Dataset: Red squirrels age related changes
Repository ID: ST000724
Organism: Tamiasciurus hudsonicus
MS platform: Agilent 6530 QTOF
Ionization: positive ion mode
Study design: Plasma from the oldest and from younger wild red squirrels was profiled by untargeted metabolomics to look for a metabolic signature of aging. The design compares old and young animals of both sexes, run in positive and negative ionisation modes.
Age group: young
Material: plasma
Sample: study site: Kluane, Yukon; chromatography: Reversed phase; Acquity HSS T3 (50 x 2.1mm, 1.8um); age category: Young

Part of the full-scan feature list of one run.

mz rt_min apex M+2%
110.009 0.51 9.6e5 14
151.035 0.51 4.2e5 14
125.986 0.51 6.8e4 -
84.960 0.51 2.2e4 -
223.989 0.51 7.7e4 -
225.988 0.51 2.4e4 -
224.990 0.51 2.3e4 -
147.113 0.52 5.6e4 -
133.097 0.52 3.3e4 -
272.945 0.54 3.1e4 15
408.920 0.55 2.4e4 15
226.952 0.56 3.8e5 -
90.977 0.56 1.6e5 -
158.964 0.56 1.1e5 -
430.914 0.56 8.7e4 -
362.927 0.56 7.3e4 -
498.902 0.56 4.8e4 -
566.890 0.56 4.1e4 -
770.852 0.56 3.4e4 -
634.876 0.56 3.2e4 -
242.925 0.56 3.2e4 -
294.939 0.56 2.4e4 -
216.923 0.57 1.1e5 -
218.920 0.57 3.5e4 -
80.948 0.58 5.8e4 -
206.894 0.58 2.4e4 -
82.945 0.58 2.0e4 -
280.091 0.60 9.0e4 -
296.065 0.60 2.8e4 -
121.051 0.66 2.1e4 -
263.195 0.72 1.4e5 -
215.015 0.73 6.9e5 2
236.997 0.73 1.3e5 2
132.079 0.73 4.7e4 -
193.153 0.73 4.2e4 -
129.017 0.73 3.1e4 -
249.155 0.73 2.2e4 -
230.989 0.73 2.0e4 -
429.025 0.74 6.1e4 4
451.006 0.74 5.7e4 4
147.075 0.74 3.8e4 -
665.015 0.74 3.5e4 8
901.006 0.74 2.3e4 11
472.988 0.74 2.3e4 -
686.997 0.74 2.3e4 8
643.032 0.74 2.0e4 -
162.111 0.75 3.5e4 -
130.187 0.76 3.1e4 -
203.052 0.77 2.2e5 -
130.117 0.77 2.0e5 -
135.004 0.81 5.8e4 -
286.122 0.84 3.2e4 7
140.068 0.84 3.2e4 -
130.050 0.85 2.6e5 -
84.045 0.85 2.5e4 -
308.104 0.85 2.1e4 -
148.098 0.86 3.6e4 -
118.087 0.89 7.6e5 1
72.082 0.89 5.8e5 -
144.102 0.90 2.4e4 -
289.213 0.90 2.0e4 -
217.069 0.91 2.6e4 -
204.123 0.92 5.2e4 -
139.052 0.94 4.0e4 -
130.088 0.96 1.7e6 1
84.083 0.96 1.4e5 -
152.068 0.96 9.0e4 -
204.064 0.97 3.6e4 -
305.209 0.99 2.6e4 -
150.060 1.00 7.5e5 -
182.083 1.00 7.3e5 1
133.034 1.00 1.2e5 -
165.057 1.00 1.1e5 -
104.055 1.00 6.8e4 5
160.098 1.00 5.3e4 -
136.078 1.01 5.0e4 -
318.123 1.01 4.7e4 -
291.230 1.02 2.0e5 2
146.120 1.04 2.5e6 1
125.024 1.04 2.9e4 -
237.001 1.04 2.8e4 3
215.019 1.05 3.1e5 2
129.020 1.06 3.0e4 -
128.110 1.06 2.4e4 -
137.049 1.11 6.7e5 -
159.029 1.11 1.1e5 -
295.071 1.11 4.7e4 3
139.056 1.20 4.7e4 -
130.056 1.22 9.8e4 -
129.057 1.24 1.4e5 -
153.040 1.29 5.1e4 -
160.096 1.29 3.8e4 -
218.138 1.30 7.4e4 2
127.035 1.31 3.2e4 -
204.062 1.33 5.1e4 -
182.080 1.34 1.7e6 1
165.053 1.34 2.8e5 -
136.074 1.34 1.3e5 -
307.047 1.34 1.9e4 -
229.154 1.35 2.4e4 -
307.081 1.41 3.4e4 -
276.102 1.42 1.9e4 -
144.101 1.47 2.3e4 -
231.084 1.47 4.1e4 -
340.197 1.47 3.5e4 4
559.152 1.52 9.4e4 -
307.045 1.52 2.3e4 10
132.102 1.53 4.0e6 1
86.097 1.53 1.8e6 -
291.070 1.53 9.3e4 -
154.083 1.53 4.7e4 3
560.154 1.61 2.4e4 -
218.139 1.66 6.7e4 -
131.076 1.72 1.0e5 -
175.048 1.73 3.8e4 -
169.047 1.77 1.8e4 -
144.066 1.79 4.1e4 -
186.112 1.80 3.3e4 -
445.184 1.81 2.1e4 6
231.084 1.82 2.8e4 -
153.066 1.84 1.5e5 -
154.060 1.84 1.9e4 -
137.046 1.87 1.0e6 -
269.089 1.87 4.5e5 2
537.171 1.87 2.2e5 5
284.099 1.87 3.3e4 -
262.165 2.02 2.0e4 -
144.065 2.22 2.5e4 -
209.092 2.24 2.4e5 5
192.066 2.24 6.5e4 2
158.154 2.25 3.9e4 -
322.122 2.31 7.9e4 6
173.078 2.32 3.1e4 -
166.051 2.57 4.9e6 1
120.048 2.57 1.0e6 -
320.172 2.57 7.8e4 3
188.033 2.57 7.0e4 -
149.025 2.57 4.3e4 -
146.083 2.57 3.4e4 -
131.016 2.57 2.9e4 -
232.154 2.85 4.5e4 2
247.025 2.90 1.9e4 -
485.091 2.91 2.1e4 6
207.088 2.98 3.1e4 -
180.063 3.05 8.4e4 -
158.081 3.05 4.3e4 -
202.144 3.08 3.8e4 -
169.047 3.20 2.7e4 -
200.072 3.22 3.1e4 6
320.207 3.23 1.9e4 3
166.084 3.31 7.9e4 1
144.102 3.31 4.2e4 -
220.118 3.39 1.2e5 2
242.100 3.39 9.9e4 -
461.211 3.39 2.2e4 6
216.067 3.40 2.1e4 -
157.083 3.53 4.7e4 -
667.198 3.62 3.5e4 25
196.097 3.66 5.4e4 -
205.097 3.67 4.7e6 18
188.070 3.67 2.0e6 -
189.071 3.67 5.6e5 1
409.188 3.67 2.5e5 34
227.079 3.67 7.1e4 17
159.091 3.67 2.8e4 19
146.060 3.67 2.5e4 -
139.073 3.84 1.1e5 -
157.084 3.89 5.9e4 -
188.126 3.93 2.0e4 -
220.120 3.96 3.1e5 1
163.016 4.09 1.9e4 -
309.059 4.10 3.5e5 3
304.104 4.10 4.3e4 -
306.051 4.10 2.1e4 -
244.154 4.15 7.2e4 2
247.144 4.20 1.4e5 1
187.094 4.23 5.8e4 -
236.128 4.27 2.3e4 -
293.064 4.36 2.6e4 -
244.064 4.41 2.1e4 -
157.084 4.46 3.3e4 -
147.058 4.48 5.9e4 2
114.092 4.59 7.7e5 -
136.073 4.59 3.2e5 1
227.176 4.59 2.5e5 2
249.158 4.59 1.2e5 -
246.170 4.66 2.6e4 -
261.144 4.72 2.1e4 -
202.048 4.93 4.4e5 1
180.066 4.93 4.3e5 1
381.106 4.93 2.6e4 -
105.034 4.93 1.2e5 -
261.132 4.95 2.0e4 -
138.055 5.01 2.0e4 -
275.139 5.14 2.9e4 31
295.129 5.18 2.9e4 5
125.986 5.27 2.7e4 -
263.128 5.35 4.6e4 8
261.133 5.35 3.9e4 -
121.051 5.47 9.1e5 1
139.062 5.47 8.6e5 1
206.058 5.47 2.8e4 6
194.084 5.76 4.5e4 2
216.066 5.77 3.3e4 -
305.159 6.13 2.0e4 4
160.134 6.49 9.9e4 1
114.128 6.49 2.7e4 -
251.103 6.60 4.5e4 4
197.115 6.79 1.3e5 1
446.230 6.83 1.9e4 6
216.064 7.02 2.1e4 -
349.184 7.15 2.7e4 -
196.095 7.34 3.4e4 -
174.113 7.34 2.8e4 2
208.097 7.87 3.9e4 -
230.079 7.87 3.4e4 -
227.089 7.91 2.0e4 -
393.209 8.06 2.9e4 3
247.108 8.10 4.7e4 -
269.090 8.10 2.9e4 -
197.079 8.45 3.0e4 -
212.032 8.49 1.9e4 -
182.565 8.64 1.9e4 -
715.275 8.65 4.3e5 11
311.129 8.65 2.9e5 3
285.149 8.65 1.7e5 3
267.139 8.65 1.0e5 -
364.177 8.65 9.6e4 -
329.139 8.66 6.4e5 3
283.134 8.66 3.3e5 -
369.132 8.66 2.0e5 3
343.155 8.66 4.7e4 6
712.264 8.66 4.1e4 -
239.143 8.66 4.0e4 -
265.123 8.66 2.3e4 -
539.193 8.66 1.9e4 -
366.126 8.67 1.9e4 -
437.237 8.86 3.1e4 6
285.150 9.06 1.9e4 5
331.155 9.07 6.9e4 4
303.160 9.07 4.8e4 3
371.148 9.07 3.0e4 4
481.264 9.58 2.8e4 6
564.311 10.13 4.6e4 11
525.289 10.22 2.4e4 5
185.115 10.24 1.5e5 1
163.133 10.25 4.6e4 -
220.137 10.28 2.5e4 -
197.079 10.28 2.3e4 -
229.141 10.40 2.2e4 3
229.142 10.54 1.9e4 -
190.086 10.60 1.9e4 -
211.095 10.95 1.8e5 1
171.102 10.95 7.0e4 -
223.095 11.15 2.7e4 -
369.153 12.63 1.0e5 4
193.063 12.63 1.9e4 -
135.117 12.64 2.5e4 -
215.105 12.86 1.9e4 3
225.111 13.17 2.0e4 -
314.234 13.19 3.9e4 4
409.184 13.19 2.5e4 -
361.202 13.60 2.3e4 6
209.115 13.76 2.7e4 -
225.111 13.92 5.9e4 -
185.118 13.92 2.5e4 -
365.230 14.03 2.3e4 -
363.218 14.04 2.8e5 -
385.200 14.04 7.7e4 9
747.409 14.04 2.2e4 -
248.169 14.37 6.9e4 6
358.260 14.78 7.2e4 3
213.147 14.82 3.0e4 -
192.139 14.84 5.9e4 -
239.126 15.10 2.4e4 -
233.152 15.13 2.2e4 -
503.266 15.18 1.9e4 -
253.142 15.22 3.9e4 4
362.255 15.34 4.4e4 4
516.287 15.34 1.9e4 -
158.154 15.44 2.3e4 -
347.223 15.61 3.1e4 6
179.107 15.72 4.6e4 -
141.959 15.88 4.1e4 -
274.184 15.93 4.1e4 7
277.142 15.93 2.1e4 -
266.173 16.01 9.8e4 2
244.191 16.01 7.5e4 2
226.180 16.01 5.6e4 -
295.190 16.08 1.9e4 8
277.143 16.11 2.5e4 -
282.205 16.31 4.2e4 3
250.178 16.31 2.1e4 -
228.197 16.32 4.5e4 2
573.231 16.39 6.4e4 10
551.249 16.39 4.4e4 8
777.694 16.39 3.0e4 3
375.217 16.40 2.3e4 -
248.100 16.51 2.0e4 -
281.212 16.52 1.4e5 3
479.227 16.52 1.2e5 8
457.245 16.52 5.5e4 7
537.271 16.52 2.3e4 8
559.252 16.52 2.1e4 9
330.265 16.57 2.0e4 -
277.180 16.58 2.5e4 -
409.164 16.63 3.7e4 -
290.212 16.64 5.4e4 3
387.182 16.64 2.1e4 -
401.248 16.77 2.4e4 10
367.174 17.01 8.9e4 -
169.159 17.01 2.7e4 -
362.219 17.01 2.4e4 -
267.158 17.10 3.5e4 -
276.200 17.26 4.4e4 7
300.200 17.46 1.1e5 7
333.170 17.48 2.3e4 -
167.070 17.53 3.0e4 -
195.102 17.54 2.5e5 2
386.291 17.61 1.1e5 4
390.286 17.63 5.7e4 4
517.244 17.69 2.0e4 -
307.189 17.72 2.8e4 -
273.150 17.78 1.9e4 -
344.280 17.83 7.2e4 3
291.158 17.97 6.1e4 -
269.176 17.97 2.5e4 -
344.228 17.98 2.0e4 10
251.165 17.98 1.9e4 -
529.314 18.02 2.3e4 8
815.334 18.03 2.8e5 -
815.084 18.03 2.6e5 -
814.835 18.03 1.5e5 -
815.833 18.03 1.4e5 -
820.829 18.03 4.4e4 -
820.580 18.03 4.0e4 -
824.821 18.03 3.3e4 -
820.330 18.03 2.4e4 -
824.571 18.04 3.1e4 -
356.281 18.06 5.9e4 4
566.354 18.14 2.6e4 8
239.162 18.15 2.4e4 -
309.204 18.17 5.4e4 -
955.124 18.17 3.3e4 -
954.525 18.17 2.7e4 -
954.923 18.18 3.8e4 -
954.724 18.18 3.8e4 -
955.323 18.18 2.2e4 -
795.771 18.18 1.9e4 -
84.960 18.26 2.9e4 -
125.987 18.28 8.0e4 -
289.142 18.33 3.1e4 -
235.134 18.33 2.5e4 -
337.106 18.34 3.4e4 3
538.282 18.52 8.8e4 11
554.247 18.52 3.2e4 12
498.290 18.53 1.8e5 9
480.279 18.53 9.2e4 9
462.268 18.53 3.8e4 10
533.326 18.53 2.7e4 -
516.300 18.54 2.5e4 13
585.232 18.55 5.2e4 9
387.218 18.55 2.5e4 7
137.060 18.59 1.2e5 1
454.245 18.59 9.0e4 -
313.093 18.59 3.0e4 9
261.185 18.59 2.9e4 -
459.201 18.59 2.2e5 5
437.210 18.59 1.3e5 5
404.302 18.59 8.2e4 5
415.213 18.59 5.8e4 5
432.240 18.59 2.7e4 5
302.216 18.60 2.2e5 6
716.421 18.60 4.0e4 15
238.088 18.60 2.2e4 -
477.300 18.77 2.6e4 -
237.149 18.78 6.7e4 -
155.143 18.78 2.2e4 -
358.296 18.91 4.1e4 4
580.371 19.01 2.0e5 7
209.190 19.02 2.5e4 -
249.183 19.03 5.9e4 -
191.180 19.03 3.2e4 -
223.206 19.03 1.9e4 -
370.296 19.17 3.8e4 5
343.295 19.21 2.0e4 -
874.580 19.24 8.3e4 -
777.626 19.24 3.1e4 -
999.378 19.24 1.1e5 -
999.237 19.24 7.8e4 -
874.827 19.24 7.7e4 -
874.950 19.24 6.1e4 -
999.095 19.24 3.8e4 -
875.193 19.24 2.7e4 -
777.402 19.24 2.3e4 -
874.703 19.25 9.0e4 -
971.778 19.25 7.0e4 -
850.309 19.25 6.5e4 -
755.614 19.25 4.1e4 -
755.504 19.25 3.9e4 -
